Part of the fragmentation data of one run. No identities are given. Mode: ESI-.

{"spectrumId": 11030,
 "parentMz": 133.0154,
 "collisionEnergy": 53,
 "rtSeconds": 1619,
 "productMz": [68.996, 71.014, 102.928, 115.005],
 "RelativeIntensity": [100, 24, 12, 30]}

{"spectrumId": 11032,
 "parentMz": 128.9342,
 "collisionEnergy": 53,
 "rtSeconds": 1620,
 "productMz": [52.857, 75.724, 84.495, 84.944, 94.350],
 "RelativeIntensity": [23, 23, 27, 100, 29]}

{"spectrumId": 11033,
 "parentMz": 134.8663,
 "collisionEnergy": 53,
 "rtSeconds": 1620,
 "productMz": [65.015, 65.912, 66.010, 74.881, 89.025, 90.860, 91.989, 91.994, 92.026, 103.981, 118.122, 134.867],
 "RelativeIntensity": [33, 10, 12, 11, 22, 12, 25, 21, 92, 12, 13, 100]}

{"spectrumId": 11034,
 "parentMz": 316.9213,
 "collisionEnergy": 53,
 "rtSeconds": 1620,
 "productMz": [55.200, 61.988, 88.515, 91.990, 263.820],
 "RelativeIntensity": [6, 100, 7, 18, 7]}

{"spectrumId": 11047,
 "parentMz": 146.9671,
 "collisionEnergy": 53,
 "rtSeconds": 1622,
 "productMz": [61.988],
 "RelativeIntensity": [100]}

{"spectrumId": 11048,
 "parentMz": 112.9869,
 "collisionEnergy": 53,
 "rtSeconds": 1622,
 "productMz": [68.996, 112.987],
 "RelativeIntensity": [100, 3]}

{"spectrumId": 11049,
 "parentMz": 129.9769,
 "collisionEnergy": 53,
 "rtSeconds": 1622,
 "productMz": [59.129, 61.988, 79.143, 91.994],
 "RelativeIntensity": [2, 100, 3, 4]}

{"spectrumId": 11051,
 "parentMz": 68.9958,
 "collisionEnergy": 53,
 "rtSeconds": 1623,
 "productMz": [51.848, 56.677, 60.006],
 "RelativeIntensity": [89, 100, 95]}

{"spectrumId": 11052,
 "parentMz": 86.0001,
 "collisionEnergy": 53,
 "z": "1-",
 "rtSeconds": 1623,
 "productMz": [67.947, 70.048, 86.000],
 "RelativeIntensity": [14, 15, 100]}

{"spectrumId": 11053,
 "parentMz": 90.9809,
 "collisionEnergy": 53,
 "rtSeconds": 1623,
 "productMz": [67.915, 68.364],
 "RelativeIntensity": [99, 100]}

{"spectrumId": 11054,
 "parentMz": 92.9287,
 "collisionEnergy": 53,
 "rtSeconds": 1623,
 "productMz": [50.042, 51.465, 54.510, 60.624, 65.015, 67.802, 80.253, 82.237],
 "RelativeIntensity": [34, 39, 33, 39, 100, 43, 40, 46]}

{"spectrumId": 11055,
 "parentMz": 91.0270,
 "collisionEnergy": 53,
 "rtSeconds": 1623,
 "productMz": [51.818, 60.415, 69.661, 82.474],
 "RelativeIntensity": [80, 100, 84, 90]}

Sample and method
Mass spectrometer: Thermo Q Exactive Orbitrap
Run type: pooled QC
Run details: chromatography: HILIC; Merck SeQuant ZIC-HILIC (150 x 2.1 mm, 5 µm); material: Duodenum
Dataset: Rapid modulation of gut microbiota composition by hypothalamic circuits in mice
